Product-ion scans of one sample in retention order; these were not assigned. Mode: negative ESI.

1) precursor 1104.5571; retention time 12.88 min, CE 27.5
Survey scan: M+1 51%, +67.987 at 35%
No. | mz | int
1 | 91.971 | 130
2 | 91.978 | 248
3 | 93.079 | 60
4 | 112.987 | 999
5 | 149.879 | 66
6 | 180.213 | 64
7 | 180.974 | 136
8 | 240.162 | 65
9 | 248.960 | 96

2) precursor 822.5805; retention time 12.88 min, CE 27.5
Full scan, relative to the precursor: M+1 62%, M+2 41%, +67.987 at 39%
No. | mz | int
1 | 74.038 | 40
2 | 91.972 | 66
3 | 91.978 | 140
4 | 196.002 | 52
5 | 251.136 | 57
6 | 259.275 | 51
7 | 281.249 | 999
8 | 283.264 | 433
9 | 303.235 | 64
10 | 688.999 | 58
11 | 772.596 | 90

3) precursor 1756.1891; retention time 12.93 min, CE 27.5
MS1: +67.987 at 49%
No. | mz | int
1 | 143.521 | 627
2 | 171.053 | 682
3 | 193.654 | 793
4 | 202.194 | 751
5 | 246.413 | 745
6 | 263.352 | 746
7 | 281.250 | 984
8 | 354.936 | 873
9 | 383.870 | 833
10 | 434.580 | 946
11 | 448.033 | 882
12 | 670.186 | 978
13 | 779.784 | 999

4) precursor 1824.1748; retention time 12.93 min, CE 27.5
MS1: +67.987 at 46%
No. | mz | int
1 | 137.692 | 471
2 | 155.616 | 653
3 | 204.234 | 708
4 | 269.515 | 761
5 | 270.929 | 701
6 | 289.466 | 786
7 | 584.006 | 867
8 | 610.244 | 970
9 | 1176.313 | 999

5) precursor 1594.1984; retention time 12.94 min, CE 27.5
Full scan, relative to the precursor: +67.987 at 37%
No. | mz | int
1 | 122.778 | 128
2 | 149.332 | 173
3 | 162.937 | 143
4 | 187.352 | 154
5 | 198.553 | 188
6 | 198.570 | 182
7 | 255.233 | 595
8 | 281.249 | 999
9 | 283.264 | 712
10 | 304.333 | 196
11 | 364.387 | 268
12 | 396.292 | 282
13 | 746.574 | 340
14 | 772.586 | 417
15 | 813.092 | 248
16 | 1132.785 | 253

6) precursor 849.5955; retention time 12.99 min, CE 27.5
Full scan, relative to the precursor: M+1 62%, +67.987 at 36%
No. | mz | int
1 | 61.988 | 999
2 | 91.973 | 221
3 | 112.954 | 61
4 | 158.872 | 60
5 | 519.917 | 62
6 | 800.775 | 69

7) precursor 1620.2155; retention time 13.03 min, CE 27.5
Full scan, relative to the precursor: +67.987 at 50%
No. | mz | int
1 | 281.249 | 999
2 | 282.252 | 248
3 | 283.264 | 303
4 | 284.268 | 52
5 | 508.340 | 73
6 | 772.587 | 252
7 | 773.590 | 209

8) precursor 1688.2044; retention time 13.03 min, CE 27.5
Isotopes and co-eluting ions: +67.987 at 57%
No. | mz | int
1 | 147.834 | 122
2 | 153.128 | 148
3 | 275.019 | 222
4 | 281.249 | 999
5 | 283.266 | 406
6 | 377.705 | 224
7 | 440.826 | 217
8 | 475.261 | 209
9 | 772.589 | 269
10 | 854.594 | 234
11 | 919.192 | 295

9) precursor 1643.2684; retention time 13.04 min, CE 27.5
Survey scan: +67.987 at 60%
No. | mz | int
1 | 168.044 | 77
2 | 281.248 | 98
3 | 283.265 | 44
4 | 795.639 | 999

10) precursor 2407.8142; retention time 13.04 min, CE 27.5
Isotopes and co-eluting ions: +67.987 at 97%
No. | mz | int
1 | 171.540 | 61
2 | 192.341 | 62
3 | 214.996 | 74
4 | 281.249 | 999
5 | 283.263 | 322
6 | 307.933 | 71
7 | 320.712 | 63
8 | 503.670 | 84
9 | 772.590 | 568
10 | 773.600 | 128

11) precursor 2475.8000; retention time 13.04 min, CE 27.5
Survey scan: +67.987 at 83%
No. | mz | int
1 | 192.651 | 202
2 | 231.261 | 190
3 | 247.625 | 194
4 | 264.653 | 221
5 | 281.249 | 999
6 | 511.061 | 281
7 | 525.457 | 284
8 | 555.201 | 246
9 | 585.373 | 275
10 | 772.592 | 395
11 | 1193.400 | 319
12 | 1718.708 | 375

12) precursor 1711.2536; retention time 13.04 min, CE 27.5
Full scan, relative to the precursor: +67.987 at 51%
No. | mz | int
1 | 206.356 | 141
2 | 302.199 | 154
3 | 322.389 | 150
4 | 407.750 | 145
5 | 443.205 | 166
6 | 795.645 | 999
7 | 975.099 | 180

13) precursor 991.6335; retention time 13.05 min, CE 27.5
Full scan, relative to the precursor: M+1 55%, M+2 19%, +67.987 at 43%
No. | mz | int
1 | 91.972 | 397
2 | 91.979 | 420
3 | 112.987 | 999
4 | 119.140 | 76
5 | 201.967 | 73
6 | 429.337 | 83

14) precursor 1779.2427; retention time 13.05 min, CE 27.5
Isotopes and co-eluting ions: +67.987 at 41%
No. | mz | int
1 | 188.035 | 376
2 | 190.141 | 347
3 | 239.444 | 355
4 | 256.393 | 364
5 | 324.415 | 386
6 | 381.445 | 467
7 | 387.254 | 483
8 | 474.692 | 471
9 | 627.292 | 498
10 | 795.643 | 999
11 | 1415.167 | 601

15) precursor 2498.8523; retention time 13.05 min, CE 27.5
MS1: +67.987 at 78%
No. | mz | int
1 | 179.834 | 197
2 | 610.037 | 284
3 | 795.640 | 999
4 | 1249.897 | 383
5 | 1284.794 | 313
6 | 2138.920 | 408

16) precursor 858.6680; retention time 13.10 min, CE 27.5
No. | mz | int
1 | 60.943 | 39
2 | 78.959 | 43
3 | 83.935 | 39
4 | 91.973 | 170
5 | 98.997 | 39
6 | 168.044 | 141
7 | 281.249 | 999
8 | 305.250 | 65
9 | 306.251 | 54
10 | 307.264 | 63
11 | 309.280 | 437
12 | 419.754 | 45
13 | 507.655 | 45
14 | 798.653 | 287

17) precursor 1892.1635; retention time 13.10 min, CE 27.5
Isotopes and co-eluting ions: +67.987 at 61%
No. | mz | int
1 | 180.975 | 999
2 | 216.126 | 476
3 | 248.960 | 799
4 | 459.680 | 780
5 | 654.023 | 693
6 | 878.193 | 879
7 | 916.534 | 744
8 | 1181.005 | 870
9 | 1283.038 | 735

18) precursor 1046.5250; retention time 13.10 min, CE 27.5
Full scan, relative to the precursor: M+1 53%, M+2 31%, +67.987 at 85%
No. | mz | int
1 | 91.972 | 836
2 | 91.979 | 771
3 | 118.139 | 249
4 | 146.940 | 999
5 | 190.929 | 620
6 | 201.960 | 292
7 | 348.817 | 313
8 | 524.169 | 302
9 | 771.933 | 483
10 | 960.846 | 355

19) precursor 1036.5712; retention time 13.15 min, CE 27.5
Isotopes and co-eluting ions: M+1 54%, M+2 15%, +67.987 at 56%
No. | mz | int
1 | 91.977 | 42
2 | 112.987 | 999
3 | 180.974 | 58
4 | 983.146 | 32

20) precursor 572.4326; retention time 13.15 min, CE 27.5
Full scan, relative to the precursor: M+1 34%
No. | mz | int
1 | 54.969 | 19
2 | 91.977 | 77
3 | 228.186 | 26
4 | 233.155 | 49
5 | 297.676 | 23
6 | 336.957 | 26
7 | 544.106 | 27
8 | 572.432 | 999

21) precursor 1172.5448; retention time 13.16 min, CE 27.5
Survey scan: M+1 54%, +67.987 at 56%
No. | mz | int
1 | 91.977 | 376
2 | 112.987 | 999
3 | 180.973 | 179
4 | 248.960 | 235
5 | 294.171 | 69
6 | 702.169 | 80
7 | 869.956 | 86

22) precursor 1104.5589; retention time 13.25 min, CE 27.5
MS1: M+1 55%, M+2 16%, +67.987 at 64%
No. | mz | int
1 | 88.106 | 46
2 | 91.975 | 250
3 | 98.097 | 49
4 | 112.987 | 999
5 | 113.879 | 53
6 | 180.975 | 165
7 | 248.962 | 78
8 | 501.723 | 58
9 | 583.580 | 48
10 | 799.589 | 62

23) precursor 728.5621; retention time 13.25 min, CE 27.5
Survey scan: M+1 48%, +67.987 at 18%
No. | mz | int
1 | 91.974 | 135
2 | 279.233 | 999
3 | 466.330 | 82

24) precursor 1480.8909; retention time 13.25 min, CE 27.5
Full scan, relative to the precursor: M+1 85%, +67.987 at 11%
No. | mz | int
1 | 202.224 | 205
2 | 229.745 | 235
3 | 235.223 | 233
4 | 306.084 | 661
5 | 593.175 | 254
6 | 656.602 | 237
7 | 831.990 | 349
8 | 970.730 | 320
9 | 1480.895 | 999

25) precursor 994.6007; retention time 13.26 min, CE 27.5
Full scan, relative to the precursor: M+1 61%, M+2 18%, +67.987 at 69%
No. | mz | int
1 | 91.975 | 499
2 | 97.089 | 116
3 | 112.929 | 104
4 | 112.987 | 999
5 | 131.153 | 104
6 | 135.137 | 118
7 | 304.911 | 112
8 | 535.800 | 103
9 | 816.575 | 118
10 | 941.780 | 128
11 | 989.226 | 121

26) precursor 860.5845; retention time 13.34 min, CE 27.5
No. | mz | int
1 | 82.899 | 87
2 | 91.974 | 352
3 | 168.044 | 108
4 | 229.197 | 103
5 | 280.970 | 96
6 | 283.265 | 376
7 | 284.270 | 301
8 | 285.271 | 108
9 | 307.264 | 999
10 | 308.267 | 937
11 | 309.271 | 478
12 | 327.233 | 251
13 | 630.141 | 129
14 | 652.141 | 142
15 | 800.611 | 203
16 | 804.136 | 106

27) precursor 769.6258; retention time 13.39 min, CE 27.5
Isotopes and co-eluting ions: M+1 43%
No. | mz | int
1 | 78.960 | 366
2 | 91.977 | 627
3 | 135.951 | 122
4 | 139.084 | 124
5 | 168.044 | 983
6 | 409.365 | 131
7 | 478.669 | 133
8 | 479.018 | 141
9 | 666.463 | 148
10 | 758.961 | 135
11 | 769.621 | 999

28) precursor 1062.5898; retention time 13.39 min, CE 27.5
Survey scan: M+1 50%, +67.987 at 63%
No. | mz | int
1 | 81.999 | 79
2 | 91.975 | 513
3 | 112.987 | 999
4 | 232.002 | 102
5 | 315.911 | 91

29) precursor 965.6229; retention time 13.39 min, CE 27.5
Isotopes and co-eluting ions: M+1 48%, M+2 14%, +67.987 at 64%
No. | mz | int
1 | 91.971 | 312
2 | 91.977 | 605
3 | 112.987 | 999
4 | 178.190 | 147
5 | 178.209 | 131
6 | 219.233 | 137
7 | 266.088 | 138
8 | 464.673 | 175
9 | 769.623 | 212

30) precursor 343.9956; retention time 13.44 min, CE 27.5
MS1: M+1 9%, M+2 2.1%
No. | mz | int
1 | 80.907 | 248
2 | 87.975 | 288
3 | 91.977 | 429
4 | 189.041 | 309
5 | 256.014 | 449
6 | 300.004 | 999
7 | 343.996 | 591

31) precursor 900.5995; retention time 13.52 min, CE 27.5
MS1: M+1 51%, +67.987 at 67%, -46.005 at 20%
No. | mz | int
1 | 91.973 | 309
2 | 112.987 | 999
3 | 224.869 | 79
4 | 367.735 | 87
5 | 370.062 | 83
6 | 401.789 | 86
7 | 459.471 | 85
8 | 600.314 | 89
9 | 720.455 | 98

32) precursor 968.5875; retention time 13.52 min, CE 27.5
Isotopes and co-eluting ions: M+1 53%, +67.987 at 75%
No. | mz | int
1 | 91.975 | 346
2 | 112.987 | 999
3 | 480.006 | 100
4 | 593.738 | 87

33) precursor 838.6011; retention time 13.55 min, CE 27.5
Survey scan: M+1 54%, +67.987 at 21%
No. | mz | int
1 | 61.031 | 78
2 | 91.972 | 184
3 | 91.978 | 255
4 | 121.994 | 93
5 | 181.207 | 85
6 | 192.867 | 76
7 | 310.025 | 100
8 | 331.265 | 999
9 | 546.231 | 92
10 | 630.936 | 105

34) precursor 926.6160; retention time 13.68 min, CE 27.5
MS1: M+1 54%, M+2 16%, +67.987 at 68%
No. | mz | int
1 | 88.931 | 75
2 | 91.978 | 135
3 | 112.987 | 999
4 | 158.875 | 75
5 | 166.987 | 81
6 | 208.987 | 78
7 | 280.721 | 74
8 | 513.884 | 84

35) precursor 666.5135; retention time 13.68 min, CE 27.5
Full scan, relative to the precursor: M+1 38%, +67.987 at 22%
No. | mz | int
1 | 67.021 | 55
2 | 68.987 | 57
3 | 78.959 | 186
4 | 91.975 | 377
5 | 152.997 | 450
6 | 230.865 | 68
7 | 241.218 | 999
8 | 288.293 | 303
9 | 377.210 | 155
10 | 642.489 | 77

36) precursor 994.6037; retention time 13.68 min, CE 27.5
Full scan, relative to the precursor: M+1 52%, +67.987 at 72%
No. | mz | int
1 | 91.973 | 314
2 | 91.979 | 188
3 | 112.987 | 999
4 | 168.805 | 89
5 | 205.202 | 93
6 | 207.870 | 86
7 | 305.814 | 86
8 | 312.771 | 100
9 | 811.899 | 123

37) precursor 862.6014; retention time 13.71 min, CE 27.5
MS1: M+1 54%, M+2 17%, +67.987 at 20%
No. | mz | int
1 | 82.024 | 181
2 | 91.977 | 697
3 | 249.061 | 224
4 | 256.813 | 183
5 | 283.244 | 445
6 | 303.232 | 561
7 | 311.386 | 205
8 | 327.233 | 999
9 | 552.368 | 282
10 | 862.607 | 240

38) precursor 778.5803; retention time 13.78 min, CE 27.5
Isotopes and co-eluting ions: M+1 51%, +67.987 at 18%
No. | mz | int
1 | 82.105 | 118
2 | 91.977 | 421
3 | 207.980 | 131
4 | 285.257 | 221
5 | 329.248 | 999
6 | 447.948 | 129
7 | 466.330 | 277

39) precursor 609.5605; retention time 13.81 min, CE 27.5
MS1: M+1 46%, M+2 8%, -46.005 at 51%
No. | mz | int
1 | 58.463 | 263
2 | 76.475 | 260
3 | 87.377 | 304
4 | 87.382 | 299
5 | 90.391 | 321
6 | 91.976 | 999
7 | 105.361 | 289
8 | 151.971 | 282
9 | 235.886 | 287

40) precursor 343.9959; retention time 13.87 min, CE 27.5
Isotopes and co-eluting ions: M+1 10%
No. | mz | int
1 | 63.010 | 304
2 | 91.977 | 635
3 | 103.002 | 322
4 | 196.051 | 381
5 | 196.788 | 357
6 | 256.016 | 586
7 | 264.921 | 378
8 | 300.004 | 999
9 | 343.996 | 749

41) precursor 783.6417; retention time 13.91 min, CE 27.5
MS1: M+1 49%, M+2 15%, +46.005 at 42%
No. | mz | int
1 | 78.959 | 269
2 | 91.974 | 951
3 | 91.980 | 327
4 | 152.062 | 130
5 | 157.141 | 197
6 | 167.927 | 151
7 | 168.044 | 847
8 | 244.941 | 155
9 | 309.690 | 134
10 | 534.428 | 191
11 | 709.396 | 154
12 | 783.638 | 999

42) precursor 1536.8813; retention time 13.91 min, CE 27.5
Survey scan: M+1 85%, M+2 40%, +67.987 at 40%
No. | mz | int
1 | 122.013 | 100
2 | 136.517 | 103
3 | 146.903 | 92
4 | 158.047 | 183
5 | 198.806 | 114
6 | 306.083 | 714
7 | 328.065 | 441
8 | 858.047 | 116
9 | 1161.804 | 352
10 | 1468.898 | 999

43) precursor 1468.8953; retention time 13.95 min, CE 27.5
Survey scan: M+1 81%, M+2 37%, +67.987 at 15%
No. | mz | int
1 | 101.026 | 122
2 | 110.026 | 40
3 | 113.026 | 66
4 | 116.037 | 72
5 | 142.052 | 60
6 | 143.036 | 57
7 | 154.052 | 59
8 | 158.047 | 235
9 | 179.058 | 41
10 | 202.073 | 45
11 | 218.068 | 85
12 | 262.094 | 80
13 | 306.083 | 999
14 | 634.618 | 79
15 | 796.669 | 43
16 | 958.713 | 125
17 | 1161.795 | 233
18 | 1468.889 | 921

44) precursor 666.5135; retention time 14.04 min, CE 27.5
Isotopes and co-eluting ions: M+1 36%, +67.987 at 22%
No. | mz | int
1 | 64.964 | 60
2 | 78.959 | 178
3 | 91.974 | 217
4 | 143.171 | 59
5 | 152.997 | 326
6 | 241.218 | 999
7 | 288.293 | 266
8 | 312.227 | 64
9 | 377.209 | 184
10 | 395.218 | 149
11 | 566.731 | 65

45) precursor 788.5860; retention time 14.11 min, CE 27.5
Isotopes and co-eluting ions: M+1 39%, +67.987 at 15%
No. | mz | int
1 | 78.887 | 62
2 | 88.109 | 59
3 | 91.975 | 307
4 | 156.880 | 68
5 | 281.249 | 999
6 | 598.956 | 72

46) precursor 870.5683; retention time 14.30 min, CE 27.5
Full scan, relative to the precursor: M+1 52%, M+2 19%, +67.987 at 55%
No. | mz | int
1 | 68.102 | 215
2 | 91.974 | 999
3 | 159.099 | 241
4 | 201.068 | 225
5 | 212.221 | 231
6 | 230.237 | 261
7 | 234.799 | 237
8 | 259.853 | 236
9 | 283.244 | 641
10 | 327.233 | 920
11 | 492.349 | 286
12 | 554.978 | 236
13 | 785.116 | 270
14 | 786.271 | 240
15 | 810.653 | 311
16 | 816.806 | 286

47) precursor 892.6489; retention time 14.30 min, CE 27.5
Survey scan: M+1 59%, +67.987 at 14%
No. | mz | int
1 | 81.872 | 176
2 | 91.975 | 999
3 | 178.195 | 182
4 | 229.196 | 205
5 | 283.241 | 306
6 | 303.233 | 476
7 | 327.233 | 825
8 | 399.129 | 181
9 | 402.805 | 188
10 | 459.427 | 206
11 | 621.706 | 191

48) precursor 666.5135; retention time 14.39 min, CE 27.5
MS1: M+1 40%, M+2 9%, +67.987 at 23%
No. | mz | int
1 | 78.959 | 195
2 | 91.973 | 167
3 | 91.978 | 102
4 | 152.996 | 370
5 | 241.217 | 999
6 | 288.293 | 422
7 | 377.209 | 162
8 | 395.222 | 98
9 | 436.979 | 64

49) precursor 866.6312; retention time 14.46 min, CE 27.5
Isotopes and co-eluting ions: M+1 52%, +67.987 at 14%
No. | mz | int
1 | 78.104 | 97
2 | 91.976 | 299
3 | 129.154 | 115
4 | 192.218 | 129
5 | 290.246 | 139
6 | 303.234 | 999
7 | 316.109 | 114

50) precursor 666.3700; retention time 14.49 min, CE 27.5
No. | mz | int
1 | 66.045 | 52
2 | 78.960 | 131
3 | 91.974 | 222
4 | 110.057 | 65
5 | 152.997 | 455
6 | 241.218 | 999
7 | 288.292 | 286
8 | 377.210 | 153
9 | 527.731 | 72
10 | 620.359 | 214
11 | 622.378 | 410
12 | 639.589 | 68

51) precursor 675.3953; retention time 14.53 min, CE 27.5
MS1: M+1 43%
No. | mz | int
1 | 91.971 | 149
2 | 91.976 | 530
3 | 106.015 | 119
4 | 139.180 | 106
5 | 197.208 | 122
6 | 258.737 | 113
7 | 261.186 | 248
8 | 293.970 | 112
9 | 525.466 | 123
10 | 529.463 | 999
11 | 550.456 | 113
12 | 585.397 | 529
13 | 587.410 | 372
14 | 631.398 | 523

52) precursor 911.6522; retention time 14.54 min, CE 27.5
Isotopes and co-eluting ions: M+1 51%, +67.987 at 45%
No. | mz | int
1 | 91.974 | 569
2 | 112.987 | 999
3 | 243.997 | 183
4 | 283.265 | 146
5 | 291.296 | 127
6 | 390.343 | 134
7 | 451.527 | 140
8 | 503.055 | 132
9 | 534.704 | 138
10 | 611.999 | 145
11 | 783.648 | 271

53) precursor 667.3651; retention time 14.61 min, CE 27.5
No. | mz | int
1 | 72.977 | 304
2 | 91.973 | 978
3 | 152.998 | 587
4 | 241.219 | 999
5 | 242.222 | 596
6 | 288.293 | 309
7 | 289.299 | 271
8 | 322.052 | 304
9 | 624.955 | 309

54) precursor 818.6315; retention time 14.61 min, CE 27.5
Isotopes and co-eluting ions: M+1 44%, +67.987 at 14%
No. | mz | int
1 | 88.887 | 59
2 | 91.974 | 266
3 | 139.135 | 70
4 | 143.941 | 70
5 | 149.149 | 72
6 | 255.232 | 114
7 | 281.249 | 999
8 | 283.265 | 167
9 | 309.280 | 92
10 | 342.667 | 82
11 | 458.040 | 97
12 | 593.773 | 94
13 | 617.944 | 87
14 | 758.617 | 164

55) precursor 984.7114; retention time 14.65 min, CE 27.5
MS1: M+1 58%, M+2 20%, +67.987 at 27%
No. | mz | int
1 | 91.972 | 388
2 | 91.978 | 272
3 | 93.054 | 142
4 | 127.892 | 165
5 | 283.265 | 500
6 | 303.233 | 999
7 | 392.651 | 166
8 | 611.657 | 179
9 | 666.612 | 181
10 | 691.223 | 196

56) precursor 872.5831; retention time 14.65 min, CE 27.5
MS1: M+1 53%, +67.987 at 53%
No. | mz | int
1 | 91.973 | 635
2 | 91.979 | 409
3 | 246.821 | 224
4 | 283.244 | 332
5 | 303.233 | 809
6 | 307.265 | 426
7 | 327.233 | 999
8 | 354.669 | 221
9 | 494.360 | 418
10 | 725.393 | 226

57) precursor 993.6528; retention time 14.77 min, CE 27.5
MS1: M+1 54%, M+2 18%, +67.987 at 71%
No. | mz | int
1 | 91.972 | 88
2 | 91.979 | 71
3 | 112.987 | 999
4 | 222.783 | 30
5 | 273.879 | 33
6 | 376.144 | 31
7 | 429.803 | 31
8 | 460.307 | 31
9 | 465.086 | 36
10 | 469.178 | 32
11 | 691.517 | 33
12 | 797.652 | 221
13 | 915.933 | 34

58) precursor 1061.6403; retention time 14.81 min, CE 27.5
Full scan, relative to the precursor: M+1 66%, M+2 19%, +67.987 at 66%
No. | mz | int
1 | 91.974 | 105
2 | 112.987 | 999
3 | 180.974 | 83

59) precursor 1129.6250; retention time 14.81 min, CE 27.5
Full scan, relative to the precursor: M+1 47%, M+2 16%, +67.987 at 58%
No. | mz | int
1 | 91.977 | 156
2 | 112.987 | 999
3 | 176.834 | 36
4 | 180.974 | 204
5 | 248.961 | 140
6 | 396.255 | 34
7 | 638.515 | 45
8 | 671.837 | 42

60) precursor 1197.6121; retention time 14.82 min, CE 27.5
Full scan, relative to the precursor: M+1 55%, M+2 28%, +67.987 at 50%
No. | mz | int
1 | 91.976 | 278
2 | 112.987 | 999
3 | 178.106 | 59
4 | 180.974 | 162
5 | 239.758 | 70
6 | 248.961 | 195
7 | 263.250 | 69
8 | 472.250 | 73
9 | 918.700 | 70

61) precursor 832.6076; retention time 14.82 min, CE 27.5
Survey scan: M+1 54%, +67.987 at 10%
No. | mz | int
1 | 57.903 | 111
2 | 91.975 | 245
3 | 128.132 | 144
4 | 168.044 | 237
5 | 281.248 | 999
6 | 283.264 | 316
7 | 733.170 | 165
8 | 772.642 | 295

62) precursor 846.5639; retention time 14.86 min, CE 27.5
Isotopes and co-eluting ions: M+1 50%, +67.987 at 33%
No. | mz | int
1 | 91.974 | 215
2 | 220.926 | 107
3 | 281.249 | 195
4 | 303.232 | 999
5 | 492.350 | 130
6 | 537.173 | 125
7 | 548.273 | 118

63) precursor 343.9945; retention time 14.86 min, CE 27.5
No. | mz | int
1 | 69.061 | 215
2 | 71.907 | 234
3 | 91.972 | 583
4 | 91.978 | 999
5 | 150.811 | 262
6 | 300.005 | 690
7 | 343.993 | 461

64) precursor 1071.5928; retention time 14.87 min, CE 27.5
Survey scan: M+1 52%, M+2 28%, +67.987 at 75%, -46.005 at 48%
No. | mz | int
1 | 79.906 | 499
2 | 79.911 | 429
3 | 91.973 | 999
4 | 91.979 | 913
5 | 112.987 | 562
6 | 121.117 | 447
7 | 146.939 | 571
8 | 150.896 | 468
9 | 190.929 | 971
10 | 214.782 | 482
11 | 458.877 | 543
12 | 546.856 | 555
13 | 811.541 | 555

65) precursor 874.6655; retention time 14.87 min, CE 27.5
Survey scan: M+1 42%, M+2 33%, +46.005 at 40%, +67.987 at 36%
No. | mz | int
1 | 61.988 | 999
2 | 91.971 | 111
3 | 91.977 | 240
4 | 116.965 | 58
5 | 168.045 | 79
6 | 170.047 | 72
7 | 337.331 | 62
8 | 446.396 | 71
9 | 489.250 | 68
10 | 794.470 | 73
11 | 797.665 | 105

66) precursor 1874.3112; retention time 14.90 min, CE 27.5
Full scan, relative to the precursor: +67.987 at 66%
No. | mz | int
1 | 177.035 | 136
2 | 180.974 | 158
3 | 284.763 | 173
4 | 370.755 | 171
5 | 653.344 | 175
6 | 692.319 | 263
7 | 731.114 | 183
8 | 797.656 | 999
9 | 798.662 | 369
10 | 1294.680 | 206
11 | 1295.021 | 225

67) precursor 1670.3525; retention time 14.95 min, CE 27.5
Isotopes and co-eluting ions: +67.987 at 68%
No. | mz | int
1 | 168.044 | 109
2 | 331.151 | 32
3 | 526.666 | 33
4 | 751.292 | 39
5 | 797.654 | 999
6 | 798.659 | 778

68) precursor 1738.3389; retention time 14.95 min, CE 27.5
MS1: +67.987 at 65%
No. | mz | int
1 | 200.137 | 77
2 | 267.952 | 90
3 | 488.585 | 107
4 | 797.652 | 999
5 | 798.659 | 623
6 | 893.563 | 125
7 | 901.638 | 132
8 | 1446.479 | 137

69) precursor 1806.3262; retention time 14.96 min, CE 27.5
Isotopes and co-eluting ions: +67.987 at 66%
No. | mz | int
1 | 143.614 | 79
2 | 171.292 | 85
3 | 172.336 | 100
4 | 222.676 | 100
5 | 377.178 | 117
6 | 443.100 | 118
7 | 477.205 | 125
8 | 773.141 | 153
9 | 797.654 | 999
10 | 798.664 | 434
11 | 1171.246 | 184

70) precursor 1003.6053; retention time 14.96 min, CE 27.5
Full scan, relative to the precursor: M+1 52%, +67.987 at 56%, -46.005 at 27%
No. | mz | int
1 | 91.973 | 999
2 | 102.950 | 332
3 | 146.940 | 598
4 | 201.142 | 271
5 | 732.607 | 363
6 | 733.613 | 323

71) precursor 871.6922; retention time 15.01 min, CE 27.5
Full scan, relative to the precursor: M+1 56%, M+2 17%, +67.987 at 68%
No. | mz | int
1 | 91.971 | 185
2 | 91.977 | 305
3 | 100.935 | 75
4 | 168.044 | 500
5 | 279.232 | 188
6 | 398.908 | 91
7 | 462.110 | 87
8 | 608.397 | 111
9 | 797.655 | 999

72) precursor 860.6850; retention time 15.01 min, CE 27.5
No. | mz | int
1 | 78.959 | 46
2 | 91.973 | 61
3 | 168.044 | 188
4 | 169.047 | 44
5 | 224.069 | 35
6 | 281.249 | 63
7 | 283.265 | 344
8 | 309.280 | 999
9 | 508.337 | 44
10 | 799.663 | 46
11 | 800.663 | 416

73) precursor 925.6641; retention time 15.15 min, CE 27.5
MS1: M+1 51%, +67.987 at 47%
No. | mz | int
1 | 91.976 | 112
2 | 112.987 | 999
3 | 168.044 | 58
4 | 797.651 | 202
5 | 799.608 | 32

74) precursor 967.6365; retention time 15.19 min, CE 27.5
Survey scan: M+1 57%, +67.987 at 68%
No. | mz | int
1 | 91.975 | 135
2 | 112.987 | 999
3 | 180.974 | 58
4 | 568.931 | 31
5 | 731.915 | 32
6 | 771.639 | 172

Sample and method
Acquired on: Thermo Q Exactive Orbitrap
Run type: pooled QC
Sample: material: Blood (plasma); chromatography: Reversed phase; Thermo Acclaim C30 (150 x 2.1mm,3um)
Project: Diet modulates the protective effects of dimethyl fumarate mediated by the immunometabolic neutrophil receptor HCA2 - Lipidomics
